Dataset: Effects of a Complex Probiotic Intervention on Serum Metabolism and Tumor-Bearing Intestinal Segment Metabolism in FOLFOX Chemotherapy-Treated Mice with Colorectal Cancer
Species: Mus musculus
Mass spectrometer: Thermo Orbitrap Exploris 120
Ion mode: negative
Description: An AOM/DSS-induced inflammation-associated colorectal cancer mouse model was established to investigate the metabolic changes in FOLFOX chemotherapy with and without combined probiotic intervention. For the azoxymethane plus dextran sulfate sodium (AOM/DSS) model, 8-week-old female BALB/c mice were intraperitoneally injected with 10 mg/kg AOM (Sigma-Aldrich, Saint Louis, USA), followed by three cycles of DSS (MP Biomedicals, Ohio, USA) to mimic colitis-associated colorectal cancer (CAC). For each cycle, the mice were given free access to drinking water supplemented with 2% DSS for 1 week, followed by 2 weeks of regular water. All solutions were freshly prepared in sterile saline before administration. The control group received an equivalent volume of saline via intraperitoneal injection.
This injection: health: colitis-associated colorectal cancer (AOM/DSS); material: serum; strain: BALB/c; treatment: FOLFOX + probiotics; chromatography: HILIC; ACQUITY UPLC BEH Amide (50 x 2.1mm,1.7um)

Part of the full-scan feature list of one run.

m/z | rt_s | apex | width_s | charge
381.083 | 172 | 1.1e5 | 5 | -
1162.071 | 172 | 1.1e5 | 3 | -
379.067 | 172 | 1.1e5 | 8 | -
1083.595 | 172 | 8.6e4 | 3 | -
254.220 | 172 | 8.4e4 | 60 | -
1148.099 | 172 | 8.3e4 | 3 | -
307.045 | 172 | 6.8e4 | 5 | -
255.249 | 172 | 5.3e4 | 43 | -
306.086 | 172 | 5.2e4 | 7 | -
1124.119 | 173 | 1.3e6 | 3 | 1
125.006 | 173 | 1.1e6 | 5 | -
1061.613 | 173 | 6.7e5 | 3 | -
936.599 | 173 | 6.4e5 | 3 | 1
811.585 | 173 | 5.2e5 | 3 | -
874.593 | 173 | 4.9e5 | 3 | -
374.035 | 173 | 4.3e5 | 3 | -
1072.605 | 173 | 1.9e5 | 3 | 1
181.000 | 173 | 1.8e5 | 6 | -
474.108 | 173 | 1.6e5 | 3 | -
947.589 | 173 | 1.5e5 | 3 | 2
266.018 | 173 | 1.4e5 | 5 | -
1010.097 | 173 | 1.3e5 | 3 | -
1137.110 | 173 | 1.1e5 | 3 | -
1019.082 | 173 | 1.1e5 | 3 | -
81.953 | 173 | 1.1e5 | 5 | -
83.231 | 173 | 1.0e5 | 3 | -
331.011 | 173 | 9.9e4 | 5 | -
617.133 | 173 | 8.5e4 | 3 | -
395.098 | 173 | 7.5e4 | 9 | -
405.097 | 173 | 6.1e4 | 4 | -
128.007 | 173 | 5.4e4 | 4 | -
284.043 | 173 | 4.3e4 | 6 | -
303.232 | 173 | 9.3e5 | 86 | 1
125.004 | 173 | 4.8e5 | 5 | -
1135.612 | 173 | 1.2e5 | 3 | 2
1081.591 | 173 | 1.1e5 | 3 | -
309.279 | 173 | 8.8e4 | 16 | -
106.980 | 173 | 8.5e4 | 5 | -
398.001 | 173 | 5.4e4 | 3 | -
492.118 | 174 | 7.5e5 | 5 | 1
286.059 | 174 | 5.7e5 | 4 | -
332.078 | 174 | 5.6e5 | 8 | -
211.039 | 174 | 5.5e5 | 3 | -
521.032 | 174 | 5.4e5 | 5 | -
166.028 | 174 | 4.5e5 | 3 | -
646.046 | 174 | 3.7e5 | 4 | -
199.072 | 174 | 3.4e5 | 10 | -
537.004 | 174 | 3.3e5 | 5 | -
787.031 | 174 | 3.3e5 | 3 | -
338.011 | 174 | 3.1e5 | 6 | -
346.988 | 174 | 2.7e5 | 5 | -
227.128 | 174 | 2.3e5 | 3 | -
417.321 | 174 | 1.3e5 | 64 | -
291.043 | 174 | 1.3e5 | 3 | -
122.975 | 174 | 1.2e5 | 12 | -
772.061 | 174 | 1.0e5 | 3 | -
1147.100 | 174 | 9.8e4 | 3 | -
280.989 | 174 | 9.7e4 | 5 | -
173.081 | 174 | 8.8e4 | 5 | -
166.017 | 174 | 8.3e4 | 3 | -
357.109 | 174 | 7.9e4 | 7 | -
242.077 | 174 | 7.9e4 | 4 | -
163.024 | 174 | 6.2e4 | 12 | -
307.263 | 174 | 5.9e4 | 21 | -
429.955 | 174 | 4.6e4 | 3 | -
222.061 | 174 | 4.6e4 | 10 | -
663.017 | 174 | 4.2e4 | 3 | -
149.045 | 175 | 1.7e6 | 4 | 1
181.028 | 175 | 1.4e6 | 3 | -
85.029 | 175 | 1.1e6 | 4 | -
124.012 | 175 | 9.9e5 | 5 | 1
87.008 | 175 | 9.4e5 | 4 | -
403.101 | 175 | 8.5e5 | 6 | 1
95.013 | 175 | 5.6e5 | 5 | -
281.995 | 175 | 5.6e5 | 7 | -
555.153 | 175 | 5.5e5 | 6 | 1
125.024 | 175 | 4.4e5 | 10 | -
327.232 | 175 | 3.9e5 | 67 | 1
411.981 | 175 | 3.8e5 | 5 | -
82.029 | 175 | 3.5e5 | 9 | -
83.013 | 175 | 3.0e5 | 10 | -
191.019 | 175 | 2.9e5 | 12 | -
558.985 | 175 | 2.8e5 | 4 | -
554.156 | 175 | 2.8e5 | 6 | -
364.090 | 175 | 2.5e5 | 6 | -
269.247 | 175 | 2.2e5 | 62 | -
543.015 | 175 | 2.1e5 | 2 | -
396.004 | 175 | 2.0e5 | 5 | -
205.052 | 175 | 2.0e5 | 4 | -
491.122 | 175 | 1.8e5 | 5 | -
115.040 | 175 | 1.7e5 | 10 | -
683.998 | 175 | 1.6e5 | 5 | -
288.973 | 175 | 1.6e5 | 5 | -
147.029 | 175 | 1.5e5 | 11 | -
116.928 | 175 | 1.4e5 | 11 | -
127.023 | 175 | 1.3e5 | 11 | -
183.138 | 175 | 1.3e5 | 3 | -
333.057 | 175 | 1.2e5 | 4 | -
88.004 | 175 | 1.2e5 | 5 | -
793.039 | 175 | 1.1e5 | 4 | -
523.028 | 175 | 1.0e5 | 5 | -
94.980 | 175 | 1.0e5 | 12 | -
234.975 | 175 | 1.0e5 | 37 | -
425.109 | 175 | 9.5e4 | 8 | -
158.045 | 175 | 8.2e4 | 8 | -
426.128 | 175 | 6.9e4 | 9 | -
435.295 | 175 | 6.7e4 | 8 | -
329.247 | 175 | 5.8e4 | 19 | -
464.107 | 175 | 4.8e4 | 5 | -
347.083 | 175 | 1.4e6 | 3 | -
128.035 | 175 | 1.1e6 | 2 | -
546.171 | 175 | 7.9e5 | 4 | -
286.977 | 175 | 7.8e5 | 3 | -
326.108 | 175 | 6.8e5 | 3 | -
206.010 | 175 | 5.0e5 | 5 | -
139.026 | 175 | 4.6e5 | 5 | -
359.118 | 175 | 3.8e5 | 3 | -
105.019 | 175 | 3.5e5 | 3 | -
73.029 | 175 | 3.3e5 | 11 | -
172.061 | 175 | 3.0e5 | 14 | -
116.035 | 175 | 2.5e5 | 3 | -
433.973 | 175 | 2.3e5 | 3 | -
202.071 | 175 | 2.2e5 | 5 | -
155.046 | 175 | 2.2e5 | 11 | -
417.999 | 175 | 2.2e5 | 3 | -
363.998 | 175 | 2.1e5 | 3 | -
103.003 | 175 | 2.0e5 | 11 | -
428.991 | 175 | 1.7e5 | 3 | -
97.029 | 175 | 1.6e5 | 3 | -
185.056 | 175 | 1.6e5 | 6 | -
173.056 | 175 | 1.5e5 | 10 | -
221.983 | 175 | 1.4e5 | 5 | -
309.064 | 175 | 1.3e5 | 4 | -
268.066 | 175 | 1.1e5 | 3 | -
99.045 | 175 | 9.3e4 | 10 | -
352.124 | 175 | 9.2e4 | 3 | -
186.076 | 175 | 8.9e4 | 11 | -
195.050 | 175 | 8.7e4 | 10 | -
133.014 | 175 | 8.6e4 | 12 | -
281.066 | 175 | 8.4e4 | 3 | -
255.071 | 175 | 8.3e4 | 10 | -
285.270 | 175 | 8.0e4 | 58 | -
188.056 | 175 | 6.7e4 | 8 | -
321.066 | 175 | 6.6e4 | 3 | -
251.095 | 175 | 4.8e4 | 3 | -
221.066 | 176 | 4.8e5 | 12 | 1
119.976 | 176 | 2.8e5 | 6 | -
283.028 | 176 | 1.9e5 | 6 | -
155.001 | 176 | 1.6e5 | 55 | -
299.005 | 176 | 1.4e5 | 4 | -
326.144 | 176 | 1.4e5 | 3 | -
314.064 | 176 | 1.3e5 | 6 | -
329.027 | 176 | 1.0e5 | 4 | -
220.995 | 176 | 9.0e4 | 22 | -
457.135 | 176 | 7.9e4 | 12 | -
199.010 | 176 | 7.6e4 | 4 | -
294.178 | 176 | 7.2e4 | 12 | -
333.081 | 176 | 5.1e4 | 8 | -
466.136 | 176 | 4.4e4 | 3 | -
223.019 | 176 | 4.2e4 | 4 | -
218.998 | 176 | 4.2e4 | 4 | -
208.984 | 177 | 8.5e5 | 4 | -
275.031 | 177 | 6.1e5 | 2 | -
102.056 | 177 | 4.2e5 | 4 | -
261.027 | 177 | 2.7e5 | 3 | -
302.072 | 177 | 2.4e5 | 5 | -
427.125 | 177 | 2.2e5 | 8 | -
293.068 | 177 | 1.4e5 | 4 | -
331.082 | 177 | 1.2e5 | 6 | -
224.958 | 177 | 1.1e5 | 5 | -
134.865 | 177 | 1.0e5 | 6 | -
335.078 | 177 | 7.4e4 | 4 | -
380.099 | 177 | 5.7e4 | 2 | -
373.043 | 177 | 5.6e4 | 4 | -
337.093 | 177 | 5.5e4 | 4 | -
255.249 | 177 | 4.3e4 | 5 | -
182.988 | 177 | 3.3e4 | 4 | -
213.012 | 177 | 1.2e6 | 3 | -
210.038 | 177 | 3.0e5 | 3 | -
286.023 | 177 | 2.4e5 | 3 | -
245.113 | 177 | 2.2e5 | 5 | -
407.130 | 177 | 1.9e5 | 3 | -
291.005 | 177 | 1.8e5 | 3 | -
323.134 | 177 | 1.7e5 | 4 | -
365.088 | 177 | 1.2e5 | 4 | -
267.008 | 177 | 8.2e4 | 3 | -
402.087 | 177 | 5.1e4 | 3 | -
95.025 | 177 | 4.8e4 | 3 | -
270.251 | 177 | 4.4e4 | 6 | -
373.060 | 177 | 4.1e4 | 3 | -
306.251 | 177 | 2.7e4 | 3 | -
341.083 | 178 | 1.6e6 | 5 | 1
325.087 | 178 | 3.0e5 | 6 | -
274.060 | 178 | 2.5e5 | 3 | -
217.082 | 178 | 1.7e5 | 3 | -
229.007 | 178 | 1.5e5 | 3 | -
398.122 | 178 | 9.7e4 | 5 | -
258.082 | 178 | 8.2e4 | 3 | -
425.123 | 178 | 6.8e4 | 3 | -
143.991 | 178 | 5.0e4 | 3 | -
117.068 | 178 | 4.0e4 | 3 | -
219.047 | 178 | 3.7e4 | 3 | -
219.977 | 178 | 3.7e4 | 4 | -
765.918 | 179 | 1.2e6 | 3 | 2
199.037 | 179 | 1.1e6 | 3 | -
735.907 | 179 | 1.0e6 | 3 | 2
260.022 | 179 | 5.1e5 | 3 | -
751.900 | 179 | 1.4e5 | 3 | -
125.900 | 179 | 7.4e4 | 7 | -
735.401 | 180 | 2.6e5 | 2 | -
770.451 | 180 | 1.2e5 | 3 | -
378.240 | 180 | 7.6e4 | 16 | -
267.082 | 180 | 6.0e4 | 6 | -
285.082 | 180 | 5.5e4 | 6 | -
415.305 | 180 | 5.0e4 | 18 | -
277.073 | 180 | 6.4e5 | 2 | -
180.066 | 180 | 6.1e5 | 3 | -
162.939 | 180 | 3.3e5 | 3 | -
753.918 | 180 | 2.5e5 | 2 | -
723.907 | 180 | 2.3e5 | 3 | -
135.029 | 180 | 2.2e5 | 3 | -
75.008 | 180 | 1.7e5 | 18 | -
296.134 | 181 | 1.9e6 | 2 | -
253.092 | 181 | 1.9e6 | 5 | 1
278.087 | 181 | 1.2e6 | 5 | 1
528.277 | 181 | 1.1e6 | 3 | -
119.034 | 181 | 8.7e5 | 5 | -
313.113 | 181 | 7.7e5 | 4 | -
271.105 | 181 | 6.9e5 | 3 | -
223.081 | 181 | 6.5e5 | 3 | -
71.014 | 181 | 5.6e5 | 5 | -
226.082 | 181 | 5.2e5 | 12 | -
260.077 | 181 | 4.0e5 | 5 | -
173.092 | 181 | 3.9e5 | 2 | -
370.171 | 181 | 3.6e5 | 3 | -
217.022 | 181 | 3.0e5 | 5 | -
181.071 | 181 | 2.7e5 | 5 | -
278.043 | 181 | 2.4e5 | 4 | -
177.040 | 181 | 2.3e5 | 5 | -
218.021 | 181 | 2.1e5 | 3 | -
129.019 | 181 | 2.0e5 | 5 | -
238.092 | 181 | 1.7e5 | 5 | -
200.032 | 181 | 1.4e5 | 3 | -
244.082 | 181 | 1.3e5 | 5 | -
204.087 | 181 | 1.1e5 | 7 | -
99.008 | 181 | 1.0e5 | 6 | -
140.035 | 181 | 1.0e5 | 5 | -
307.122 | 181 | 1.0e5 | 5 | -
189.066 | 181 | 9.0e4 | 8 | -
237.061 | 181 | 7.3e4 | 5 | -
156.052 | 181 | 5.7e4 | 6 | -
134.047 | 181 | 5.3e4 | 8 | -
244.058 | 182 | 7.3e5 | 4 | -
87.008 | 182 | 4.8e5 | 5 | -
119.016 | 182 | 3.8e5 | 4 | -
412.955 | 182 | 2.4e5 | 5 | -
337.053 | 182 | 2.0e5 | 3 | -
198.074 | 182 | 1.7e5 | 7 | -
221.984 | 182 | 1.5e5 | 4 | -
698.899 | 182 | 1.4e5 | 3 | 2
265.074 | 182 | 1.2e5 | 5 | -
728.909 | 182 | 1.1e5 | 3 | -
171.027 | 182 | 9.4e4 | 6 | -
159.029 | 182 | 8.7e4 | 7 | -
670.835 | 182 | 8.3e4 | 6 | -
842.751 | 182 | 7.9e4 | 3 | -
465.968 | 182 | 7.7e4 | 4 | -
756.761 | 182 | 6.5e4 | 4 | -
572.859 | 182 | 6.3e4 | 10 | -
986.699 | 182 | 5.4e4 | 3 | -
689.781 | 182 | 5.0e4 | 7 | -
103.956 | 182 | 4.4e4 | 10 | -
187.001 | 182 | 1.8e6 | 4 | -
506.887 | 182 | 1.7e6 | 4 | 1
310.933 | 182 | 1.6e6 | 3 | 1
686.809 | 182 | 1.6e6 | 4 | 1
588.832 | 182 | 1.1e6 | 4 | 1
505.962 | 182 | 1.0e6 | 2 | -
744.850 | 182 | 1.0e6 | 3 | 1
784.785 | 182 | 9.4e5 | 3 | 1
407.986 | 182 | 8.8e5 | 3 | -
410.001 | 182 | 7.5e5 | 3 | 1
604.863 | 182 | 6.4e5 | 3 | 1
142.975 | 182 | 6.4e5 | 4 | -
507.979 | 182 | 6.3e5 | 3 | -
434.946 | 182 | 6.1e5 | 3 | -
114.980 | 182 | 5.9e5 | 5 | -
882.761 | 182 | 5.2e5 | 3 | 1
603.939 | 182 | 5.0e5 | 2 | -
246.020 | 182 | 4.7e5 | 4 | -
226.048 | 182 | 4.3e5 | 3 | -
128.071 | 182 | 4.1e5 | 3 | -
159.965 | 182 | 4.0e5 | 4 | -
158.969 | 182 | 3.9e5 | 5 | -
454.917 | 182 | 3.7e5 | 3 | -
336.970 | 182 | 3.5e5 | 4 | -
842.827 | 182 | 3.5e5 | 3 | -
605.955 | 182 | 3.4e5 | 3 | -
552.897 | 182 | 3.1e5 | 3 | -
532.923 | 182 | 3.0e5 | 3 | -
436.905 | 182 | 2.6e5 | 3 | -
982.730 | 182 | 2.6e5 | 3 | -
480.931 | 182 | 2.6e5 | 3 | -
980.739 | 182 | 2.4e5 | 3 | -
312.024 | 182 | 2.3e5 | 3 | -
356.939 | 182 | 2.2e5 | 2 | -
314.979 | 182 | 2.2e5 | 6 | -
509.977 | 182 | 2.2e5 | 3 | -
249.025 | 182 | 2.1e5 | 4 | -
238.993 | 182 | 2.1e5 | 4 | -
353.208 | 182 | 2.1e5 | 5 | 1
338.928 | 182 | 2.1e5 | 3 | -
510.932 | 182 | 2.1e5 | 5 | -
228.063 | 182 | 2.0e5 | 4 | -
137.996 | 182 | 1.9e5 | 5 | -
212.956 | 182 | 1.9e5 | 4 | -
382.954 | 182 | 1.9e5 | 3 | -
391.151 | 182 | 1.7e5 | 3 | -
452.900 | 182 | 1.6e5 | 3 | -
436.944 | 182 | 1.6e5 | 3 | -
534.881 | 182 | 1.5e5 | 3 | -
188.999 | 182 | 1.5e5 | 3 | -
690.809 | 182 | 1.4e5 | 3 | -
630.900 | 182 | 1.4e5 | 3 | -
377.209 | 182 | 1.4e5 | 4 | -
463.952 | 182 | 1.4e5 | 3 | -
984.712 | 182 | 1.3e5 | 3 | -
355.918 | 182 | 1.1e5 | 2 | -
381.240 | 182 | 1.1e5 | 4 | -
741.851 | 182 | 1.1e5 | 3 | -
840.751 | 182 | 1.1e5 | 3 | -
551.873 | 182 | 1.1e5 | 3 | -
578.908 | 182 | 1.1e5 | 3 | -
97.977 | 182 | 1.0e5 | 3 | -
608.909 | 182 | 1.0e5 | 4 | -
855.734 | 182 | 1.0e5 | 3 | -
1080.704 | 182 | 9.8e4 | 3 | -
552.873 | 182 | 9.4e4 | 3 | -
904.721 | 182 | 8.7e4 | 3 | -
379.225 | 182 | 8.7e4 | 5 | -
592.829 | 182 | 8.7e4 | 3 | -
412.906 | 182 | 8.7e4 | 3 | -
737.786 | 182 | 8.6e4 | 3 | -
132.946 | 182 | 8.3e4 | 3 | -
210.962 | 182 | 8.2e4 | 3 | -
510.883 | 182 | 7.7e4 | 3 | -
262.048 | 182 | 7.6e4 | 3 | -
171.006 | 182 | 7.6e4 | 3 | -
922.698 | 182 | 7.2e4 | 6 | -
953.709 | 182 | 6.9e4 | 3 | -
806.745 | 182 | 6.6e4 | 3 | -
768.811 | 182 | 6.5e4 | 4 | -
145.098 | 182 | 6.5e4 | 6 | -
277.032 | 182 | 5.5e4 | 6 | -
451.186 | 182 | 5.5e4 | 3 | -
826.714 | 182 | 5.3e4 | 4 | -
454.898 | 182 | 5.0e4 | 3 | -
592.931 | 182 | 4.6e4 | 3 | -
505.134 | 182 | 4.5e4 | 3 | -
246.980 | 182 | 4.3e4 | 9 | -
196.994 | 182 | 4.2e4 | 5 | -
283.104 | 182 | 3.7e4 | 3 | -
392.879 | 183 | 8.6e5 | 5 | 1
714.895 | 183 | 6.9e5 | 3 | 2
294.902 | 183 | 6.5e5 | 5 | 1
490.855 | 183 | 6.2e5 | 5 | 1
684.884 | 183 | 5.6e5 | 3 | 2
242.043 | 183 | 4.8e5 | 3 | -
294.118 | 183 | 4.3e5 | 4 | -
267.074 | 183 | 3.6e5 | 3 | -
310.009 | 183 | 2.9e5 | 3 | -
217.011 | 183 | 2.8e5 | 5 | -
215.007 | 183 | 2.5e5 | 4 | -
409.984 | 183 | 2.1e5 | 3 | -
179.038 | 183 | 2.0e5 | 5 | -
648.849 | 183 | 1.9e5 | 5 | 1
209.066 | 183 | 1.9e5 | 4 | -
172.985 | 183 | 1.8e5 | 3 | -
550.875 | 183 | 1.6e5 | 4 | -
196.058 | 183 | 1.6e5 | 3 | -
262.092 | 183 | 1.6e5 | 5 | -
644.798 | 183 | 1.3e5 | 5 | -
221.154 | 183 | 1.1e5 | 5 | -
742.775 | 183 | 1.1e5 | 5 | -
490.913 | 183 | 1.1e5 | 5 | -
561.929 | 183 | 1.0e5 | 3 | -
396.979 | 183 | 1.0e5 | 4 | -
854.739 | 183 | 1.0e5 | 3 | -
267.089 | 183 | 9.8e4 | 5 | -
207.050 | 183 | 9.2e4 | 5 | -
494.955 | 183 | 8.1e4 | 5 | -
1022.667 | 183 | 7.1e4 | 3 | -
144.973 | 183 | 6.8e4 | 3 | -
197.092 | 183 | 6.8e4 | 6 | -
110.024 | 183 | 6.5e4 | 5 | -
924.691 | 183 | 6.1e4 | 3 | -
327.056 | 183 | 6.0e4 | 3 | -
643.874 | 183 | 5.8e4 | 3 | -
202.938 | 183 | 5.7e4 | 3 | -
757.754 | 183 | 4.8e4 | 3 | -
